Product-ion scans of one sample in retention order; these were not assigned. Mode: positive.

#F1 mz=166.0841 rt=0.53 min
• 166.083(41)
• 162.005(6)
• 149.053(5)
• 143.991(2)
• 136.949(4)
• 131.044(6)
• 125.980(3)
• 125.958(2)
• 121.080(12)
• 120.974(2)
• 120.076(100)
• 118.935(3)
• 103.049(4)
• 102.964(9)
• 84.953(29)
• 74.943(2)

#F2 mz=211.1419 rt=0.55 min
• 211.143(100)
• 186.963(12)
• 184.148(3)
• 183.146(6)
• 166.118(4)
• 155.152(10)
• 155.074(3)
• 154.070(2)
• 153.062(3)
• 152.061(3)
• 138.120(4)
• 127.084(5)
• 125.975(4)
• 120.974(4)
• 112.020(3)
• 86.090(11)

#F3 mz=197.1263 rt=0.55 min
• 197.126(100)
• 194.194(8)
• 180.022(6)
• 172.984(7)
• 170.962(7)
• 170.136(10)
• 169.126(6)
• 154.070(15)
• 152.104(9)
• 142.117(7)
• 124.110(7)
• 120.075(8)
• 119.004(5)
• 114.050(8)
• 106.961(13)
• 98.054(10)

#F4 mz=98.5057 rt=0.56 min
• 96.003(100)
• 91.018(11)
• 90.940(21)
• 86.998(48)

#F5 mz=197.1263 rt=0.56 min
• 197.126(100)
• 174.052(8)
• 172.990(12)
• 170.127(5)
• 169.130(10)
• 161.133(5)
• 128.940(5)
• 125.057(6)
• 120.079(5)
• 116.956(2)
• 109.042(5)
• 100.066(6)

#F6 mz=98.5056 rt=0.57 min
• 96.003(100)
• 88.017(11)
• 86.997(33)
• 85.997(19)

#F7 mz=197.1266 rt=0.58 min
• 197.124(100)
• 190.987(6)
• 190.963(5)
• 172.989(6)
• 171.949(4)
• 170.135(7)
• 169.129(28)
• 159.986(4)
• 155.077(4)
• 154.066(10)
• 152.106(9)
• 141.133(10)
• 113.075(5)

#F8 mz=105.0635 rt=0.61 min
• 105.064(100)
• 103.046(13)
• 79.052(11)

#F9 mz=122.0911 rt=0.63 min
• 122.092(31)
• 119.014(5)
• 105.064(100)
• 98.986(3)
• 96.984(4)
• 90.940(4)
• 79.048(7)
• 76.996(4)

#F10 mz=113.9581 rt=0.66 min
• 113.957(80)
• 108.951(17)
• 100.937(18)
• 90.941(100)
• 88.015(21)
• 74.930(24)

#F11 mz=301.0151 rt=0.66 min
• 301.014(12)
• 264.137(7)
• 261.028(9)
• 259.116(6)
• 223.055(24)
• 222.057(19)
• 221.062(100)
• 221.029(11)
• 219.041(21)
• 206.023(7)
• 204.030(10)
• 197.013(6)
• 192.981(9)
• 187.111(11)
• 187.089(7)
• 186.083(19)
• 185.078(30)
• 183.062(6)
• 174.988(8)
• 108.061(6)
• 84.952(6)
• 80.043(8)

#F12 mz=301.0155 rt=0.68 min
• 301.018(10)
• 277.114(5)
• 275.057(5)
• 270.073(7)
• 252.940(5)
• 243.064(5)
• 227.832(5)
• 223.059(31)
• 222.052(10)
• 221.056(100)
• 219.036(5)
• 217.070(5)
• 188.088(5)
• 186.087(36)
• 185.076(25)
• 172.025(5)
• 170.068(7)
• 162.967(5)
• 154.994(5)
• 146.968(5)
• 142.046(6)
• 96.035(5)

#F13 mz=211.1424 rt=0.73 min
• 211.141(100)
• 188.021(2)
• 183.146(15)
• 183.107(3)
• 175.090(2)
• 162.003(4)
• 155.153(3)
• 154.070(2)
• 152.072(4)
• 138.126(14)
• 115.084(4)
• 114.084(5)
• 87.092(3)
• 86.089(11)
• 84.023(2)

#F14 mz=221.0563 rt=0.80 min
• 221.059(100)
• 203.109(5)
• 186.087(75)
• 176.974(7)
• 174.963(11)
• 168.973(18)
• 84.950(12)

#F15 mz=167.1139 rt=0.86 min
• 167.115(51)
• 162.001(10)
• 149.015(9)
• 143.991(12)
• 139.133(11)
• 139.113(33)
• 138.073(10)
• 136.098(16)
• 126.985(8)
• 125.983(10)
• 119.054(10)
• 116.963(5)
• 113.931(9)
• 109.092(10)
• 108.034(10)
• 84.953(100)

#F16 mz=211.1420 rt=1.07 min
• 211.143(100)
• 200.990(3)
• 197.130(3)
• 192.100(5)
• 187.049(5)
• 185.165(4)
• 182.112(3)
• 158.973(3)
• 156.081(4)
• 155.150(5)
• 151.029(4)
• 147.024(5)
• 136.950(3)
• 128.069(2)
• 114.087(8)
• 111.032(3)
• 110.011(4)
• 102.966(2)
• 101.016(3)
• 95.066(3)
• 87.087(4)
• 86.091(23)

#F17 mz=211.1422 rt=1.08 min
• 211.141(100)
• 196.912(2)
• 184.151(4)
• 183.149(11)
• 168.945(1)
• 168.921(1)
• 155.072(2)
• 153.066(2)
• 149.093(2)
• 140.956(3)
• 138.124(3)
• 137.068(2)
• 127.938(2)
• 127.070(2)
• 125.980(4)
• 123.112(2)
• 114.083(3)
• 102.960(1)
• 98.052(8)
• 96.077(2)
• 86.089(8)
• 84.954(3)

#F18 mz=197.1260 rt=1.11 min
• 197.126(100)
• 193.019(4)
• 180.100(5)
• 174.965(3)
• 172.951(3)
• 171.101(2)
• 170.134(3)
• 169.128(6)
• 166.064(3)
• 164.979(2)
• 154.068(19)
• 152.099(3)
• 141.131(11)
• 126.077(5)
• 126.008(2)
• 124.109(5)
• 113.069(7)
• 100.070(3)
• 98.049(7)
• 89.052(5)
• 85.057(4)

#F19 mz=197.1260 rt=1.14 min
• 197.126(100)
• 195.119(6)
• 192.996(6)
• 188.837(4)
• 172.985(4)
• 169.130(11)
• 169.002(3)
• 154.074(10)
• 152.949(4)
• 141.143(6)
• 124.111(6)
• 113.064(5)
• 100.069(6)
• 99.076(4)
• 99.060(3)
• 98.057(3)
• 97.984(3)
• 83.042(4)
• 82.060(3)

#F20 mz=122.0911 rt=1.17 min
• 122.090(24)
• 109.022(7)
• 106.069(18)
• 105.063(100)
• 104.039(4)
• 103.050(12)
• 97.990(5)
• 79.044(6)

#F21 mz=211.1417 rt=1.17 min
• 211.142(100)
• 204.967(3)
• 203.018(3)
• 183.144(13)
• 179.146(3)
• 177.045(4)
• 166.122(4)
• 163.938(3)
• 156.142(3)
• 155.146(6)
• 154.069(5)
• 152.082(3)
• 147.942(3)
• 143.994(3)
• 141.051(3)
• 120.970(3)
• 114.090(3)
• 105.045(3)
• 99.052(3)
• 98.053(6)
• 86.090(6)
• 84.953(4)

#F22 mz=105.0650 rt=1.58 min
• 105.064(100)
• 103.047(6)
• 95.041(5)
• 93.009(4)
• 88.071(10)
• 88.017(13)
• 79.054(11)

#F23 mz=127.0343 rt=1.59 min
• 127.034(100)
• 109.022(29)
• 108.039(14)
• 105.963(8)
• 102.959(6)
• 84.949(33)
• 84.075(17)

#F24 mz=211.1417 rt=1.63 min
• 211.142(100)
• 193.092(2)
• 183.146(16)
• 176.003(2)
• 154.069(4)
• 153.058(1)
• 146.970(2)
• 127.083(2)
• 125.067(2)
• 122.055(2)
• 114.083(2)
• 98.091(3)
• 98.052(2)
• 86.089(10)
• 79.006(2)

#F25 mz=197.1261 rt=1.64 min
• 197.127(100)
• 174.986(3)
• 170.073(5)
• 169.128(6)
• 163.986(5)
• 155.113(3)
• 154.072(14)
• 152.101(4)
• 141.134(7)
• 125.961(3)
• 124.977(3)
• 124.106(4)
• 123.038(3)
• 99.039(4)
• 98.055(5)

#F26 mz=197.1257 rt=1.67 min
• 197.124(100)
• 169.134(10)
• 160.987(3)
• 154.070(8)
• 127.077(2)
• 124.105(7)
• 123.086(5)
• 100.080(4)
• 99.087(4)
• 98.055(3)

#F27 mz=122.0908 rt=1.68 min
• 122.090(15)
• 112.034(4)
• 106.067(4)
• 105.062(100)
• 105.032(7)
• 84.953(12)

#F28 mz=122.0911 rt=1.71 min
• 122.092(44)
• 120.004(5)
• 105.064(100)
• 105.030(8)
• 95.042(3)
• 88.015(5)
• 84.035(10)
• 79.047(6)
• 79.009(6)

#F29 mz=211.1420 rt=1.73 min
• 211.143(100)
• 183.143(9)
• 171.215(5)
• 169.070(2)
• 167.148(3)
• 165.063(3)
• 154.088(4)
• 154.060(3)
• 150.974(2)
• 138.124(20)
• 129.099(4)
• 127.084(3)
• 114.085(4)
• 113.066(4)
• 98.058(5)
• 86.092(10)

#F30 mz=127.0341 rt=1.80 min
• 127.033(100)
• 120.973(8)
• 116.999(8)
• 109.059(4)
• 109.022(46)
• 102.964(6)
• 84.951(34)

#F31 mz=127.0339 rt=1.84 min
• 127.032(100)
• 111.962(11)
• 109.058(11)
• 109.023(29)
• 108.038(14)
• 107.944(9)
• 98.016(11)
• 97.023(12)
• 84.951(11)

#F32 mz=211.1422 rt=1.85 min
• 211.141(100)
• 195.093(2)
• 194.115(2)
• 193.105(2)
• 193.073(2)
• 184.148(1)
• 183.152(11)
• 181.924(1)
• 176.981(2)
• 173.917(4)
• 155.974(3)
• 155.149(4)
• 154.066(7)
• 141.058(3)
• 140.132(2)
• 132.051(2)
• 115.088(3)
• 98.055(2)
• 86.088(12)

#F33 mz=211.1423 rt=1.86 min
• 211.141(100)
• 195.099(3)
• 191.020(3)
• 184.142(3)
• 183.147(10)
• 183.121(4)
• 182.994(3)
• 158.021(2)
• 154.068(8)
• 138.124(13)
• 137.063(3)
• 114.085(8)
• 110.039(5)
• 107.954(4)
• 98.053(3)
• 86.093(4)
• 84.951(3)
• 84.068(3)

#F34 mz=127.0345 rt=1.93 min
• 127.033(100)
• 125.039(14)
• 110.062(10)
• 109.023(58)
• 102.966(13)
• 88.014(11)
• 84.951(27)
• 81.027(10)

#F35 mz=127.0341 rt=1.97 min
• 127.034(100)
• 121.028(5)
• 109.022(39)
• 108.044(8)
• 104.965(5)
• 102.965(6)
• 84.953(24)
• 82.056(2)

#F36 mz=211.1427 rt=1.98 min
• 211.141(100)
• 186.029(2)
• 184.153(4)
• 183.164(5)
• 183.144(10)
• 176.986(3)
• 170.033(2)
• 162.004(4)
• 154.070(3)
• 154.014(2)
• 151.109(4)
• 138.123(16)
• 137.070(3)
• 136.932(4)
• 125.979(4)
• 114.083(3)
• 98.053(6)
• 86.089(11)

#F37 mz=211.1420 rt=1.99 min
• 211.142(100)
• 201.005(2)
• 184.150(2)
• 183.148(5)
• 182.138(3)
• 170.966(2)
• 155.149(1)
• 155.071(3)
• 154.070(12)
• 153.061(3)
• 138.125(3)
• 137.062(3)
• 132.992(3)
• 130.998(2)
• 125.981(3)
• 122.051(3)
• 114.085(9)
• 109.063(2)
• 97.018(2)
• 86.089(14)
• 84.948(1)

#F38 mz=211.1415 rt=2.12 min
• 211.142(100)
• 183.135(3)
• 182.948(2)
• 169.070(3)
• 163.936(3)
• 155.150(8)
• 154.067(11)
• 153.061(3)
• 138.120(4)
• 137.068(3)
• 130.992(2)
• 127.080(2)
• 86.090(11)
• 83.077(2)

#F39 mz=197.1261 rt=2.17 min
• 197.126(100)
• 182.970(2)
• 180.097(2)
• 178.087(2)
• 169.124(2)
• 160.992(3)
• 154.071(8)
• 143.071(2)
• 141.130(2)
• 133.952(3)
• 130.982(2)
• 124.104(3)
• 98.055(11)
• 86.053(2)
• 74.917(2)

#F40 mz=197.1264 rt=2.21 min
• 197.128(100)
• 184.032(3)
• 179.021(3)
• 178.089(3)
• 173.018(3)
• 169.127(14)
• 154.070(9)
• 148.089(3)
• 141.130(3)
• 130.038(6)
• 124.108(10)
• 116.976(3)
• 112.069(3)
• 100.069(6)
• 98.054(11)

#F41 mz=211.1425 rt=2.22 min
• 211.141(100)
• 197.123(3)
• 195.115(3)
• 186.956(3)
• 183.153(9)
• 169.097(3)
• 168.039(2)
• 167.943(6)
• 167.148(6)
• 154.058(2)
• 149.011(4)
• 138.125(18)
• 125.066(7)
• 117.081(3)
• 114.084(4)
• 86.105(5)
• 86.087(14)
• 84.952(5)
• 82.057(3)

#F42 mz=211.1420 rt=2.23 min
• 211.143(100)
• 206.032(3)
• 183.149(14)
• 155.150(5)
• 154.073(5)
• 153.062(4)
• 138.120(3)
• 137.064(4)
• 132.957(3)
• 117.086(2)
• 115.086(4)
• 114.085(9)
• 98.055(7)
• 86.089(31)
• 84.947(3)

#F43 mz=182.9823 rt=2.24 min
• 177.976(9)
• 165.012(6)
• 164.071(5)
• 160.973(6)
• 159.964(100)
• 155.118(10)
• 154.961(6)
• 141.955(11)
• 140.102(8)
• 137.035(6)
• 136.087(7)
• 131.965(6)
• 124.098(5)
• 113.959(14)
• 113.064(5)
• 112.962(5)
• 111.978(6)
• 107.946(6)
• 106.953(6)
• 99.076(8)
• 90.941(13)
• 88.925(7)

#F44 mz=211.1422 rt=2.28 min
• 211.141(100)
• 209.125(3)
• 204.995(3)
• 184.075(3)
• 183.145(2)
• 156.078(2)
• 155.139(3)
• 155.076(4)
• 154.068(12)
• 153.063(3)
• 149.007(3)
• 143.990(3)
• 138.117(3)
• 128.079(6)
• 127.080(3)
• 114.079(4)
• 98.051(8)
• 97.019(3)
• 86.088(3)
• 86.074(4)

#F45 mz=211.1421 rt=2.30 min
• 211.140(100)
• 196.081(2)
• 194.115(4)
• 186.967(2)
• 183.145(11)
• 175.026(2)
• 154.068(5)
• 151.024(1)
• 149.052(2)
• 146.991(4)
• 138.121(2)
• 136.049(2)
• 114.086(5)
• 99.077(2)
• 98.059(7)
• 86.090(9)
• 86.051(2)
• 84.072(3)

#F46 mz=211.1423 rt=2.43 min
• 211.140(100)
• 201.970(2)
• 194.989(2)
• 193.150(3)
• 183.134(4)
• 172.950(2)
• 169.106(2)
• 162.002(2)
• 155.148(7)
• 155.070(2)
• 154.073(9)
• 152.068(3)
• 141.141(4)
• 138.122(6)
• 123.050(3)
• 114.085(7)
• 114.048(6)
• 110.905(3)
• 99.089(5)
• 98.054(10)
• 86.090(15)

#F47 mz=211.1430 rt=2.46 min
• 211.141(100)
• 203.983(3)
• 201.941(5)
• 201.131(5)
• 194.116(6)
• 189.001(5)
• 183.075(4)
• 157.016(3)
• 155.076(3)
• 154.071(8)
• 138.125(15)
• 127.073(3)
• 123.041(3)
• 120.075(3)
• 114.083(8)
• 98.055(14)
• 97.038(4)
• 92.044(3)
• 89.035(4)
• 86.089(8)
• 86.068(5)
• 84.952(9)

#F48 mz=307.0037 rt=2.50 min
• 307.007(100)
• 305.091(5)
• 305.033(5)
• 294.928(6)
• 287.035(7)
• 278.218(4)
• 277.040(4)
• 276.082(6)
• 266.974(6)
• 261.080(4)
• 244.021(4)
• 233.948(4)
• 229.021(6)
• 221.078(6)
• 205.001(3)
• 157.011(5)
• 156.010(4)
• 136.069(5)
• 108.037(5)
• 93.051(6)

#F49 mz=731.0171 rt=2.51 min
• 628.995(9)
• 626.993(19)
• 625.979(9)
• 624.991(56)
• 608.974(7)
• 447.000(8)
• 378.994(15)
• 378.004(11)
• 377.002(45)
• 360.983(11)
• 358.992(32)
• 340.978(14)
• 322.967(9)
• 313.998(10)
• 313.002(9)
• 288.011(8)
• 287.018(26)
• 286.026(17)
• 285.020(100)
• 250.006(10)
• 156.007(62)
• 108.040(8)

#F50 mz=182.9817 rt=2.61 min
• 181.075(8)
• 169.052(18)
• 167.140(11)
• 164.017(11)
• 163.998(10)
• 161.964(10)
• 159.966(100)
• 158.965(11)
• 155.110(15)
• 153.136(9)
• 148.912(7)
• 144.934(9)
• 141.953(8)
• 140.948(8)
• 132.970(12)
• 128.015(16)
• 127.122(10)
• 116.941(7)
• 113.965(12)
• 86.094(16)
• 83.080(12)

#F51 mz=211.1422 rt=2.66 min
• 211.141(100)
• 200.037(2)
• 183.149(18)
• 168.961(2)
• 167.954(4)
• 162.043(3)
• 161.999(4)
• 161.980(3)
• 154.072(9)
• 140.040(6)
• 138.125(13)
• 130.996(3)
• 114.089(9)
• 98.057(21)
• 86.088(30)
• 84.953(7)

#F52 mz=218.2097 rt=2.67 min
• 218.208(100)
• 215.021(20)
• 213.973(7)
• 208.987(12)
• 197.207(5)
• 195.009(5)
• 194.951(7)
• 191.026(12)
• 187.959(9)
• 177.089(4)
• 177.009(6)
• 171.100(12)
• 164.094(8)
• 156.177(8)
• 143.006(9)

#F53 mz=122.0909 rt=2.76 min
• 105.063(100)
• 104.058(7)
• 103.052(5)
• 97.019(6)

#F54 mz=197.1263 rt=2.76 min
• 197.125(100)
• 193.002(8)
• 182.082(6)
• 169.134(5)
• 155.071(4)
• 153.006(5)
• 132.954(6)
• 127.080(4)
• 124.113(6)
• 118.959(4)
• 115.079(5)
• 98.055(16)
• 96.052(7)
• 94.059(4)

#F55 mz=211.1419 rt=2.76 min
• 211.143(100)
• 209.023(3)
• 184.148(2)
• 183.013(3)
• 175.141(3)
• 169.065(2)
• 166.104(2)
• 155.152(3)
• 155.080(2)
• 154.065(9)
• 140.141(2)
• 137.066(4)
• 128.091(3)
• 127.085(2)
• 126.073(3)
• 114.094(4)
• 98.056(10)
• 97.059(3)
• 86.089(13)
• 84.953(3)

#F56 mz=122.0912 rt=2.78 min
• 122.092(51)
• 106.066(6)
• 105.064(100)
• 105.027(8)
• 81.026(5)
• 79.046(5)
• 77.032(5)

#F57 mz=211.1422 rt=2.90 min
• 211.141(100)
• 202.007(2)
• 195.114(2)
• 194.994(4)
• 183.149(8)
• 177.098(2)
• 175.023(3)
• 169.011(2)
• 167.147(4)
• 163.123(2)
• 155.151(2)
• 155.072(4)
• 154.070(5)
• 150.075(2)
• 142.054(3)
• 138.124(5)
• 123.096(2)
• 114.092(5)
• 98.053(4)
• 97.076(2)
• 86.087(14)
• 84.950(2)

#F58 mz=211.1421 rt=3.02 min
• 211.144(100)
• 194.134(7)
• 194.116(8)
• 189.017(4)
• 186.984(4)
• 186.962(4)
• 185.113(4)
• 183.141(8)
• 175.996(6)
• 167.979(4)
• 156.008(5)
• 155.072(10)
• 154.071(13)
• 137.013(5)
• 134.008(4)
• 128.017(4)
• 126.120(5)
• 125.076(10)
• 117.991(5)
• 100.071(5)
• 98.059(7)
• 86.089(10)

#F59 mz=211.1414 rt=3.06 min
• 211.142(100)
• 197.124(3)
• 197.007(2)
• 193.158(2)
• 191.071(2)
• 191.037(3)
• 189.077(3)
• 183.145(5)
• 174.990(2)
• 156.989(2)
• 155.145(2)
• 155.074(2)
• 154.070(6)
• 138.982(2)
• 138.123(3)
• 133.086(2)
• 132.965(4)
• 127.063(2)
• 114.086(4)
• 100.983(2)
• 98.052(4)
• 86.089(14)

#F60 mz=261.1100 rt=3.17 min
• 261.111(100)
• 245.048(8)
• 228.938(8)
• 215.027(10)
• 212.042(17)
• 203.153(6)
• 203.029(9)
• 200.093(11)
• 194.894(7)
• 186.984(7)
• 182.093(11)
• 166.006(9)
• 139.001(6)
• 113.056(9)
• 97.988(6)

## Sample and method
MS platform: maXis
Method: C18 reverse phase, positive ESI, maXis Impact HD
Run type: blank
Study: HMP cultures full set
Accession: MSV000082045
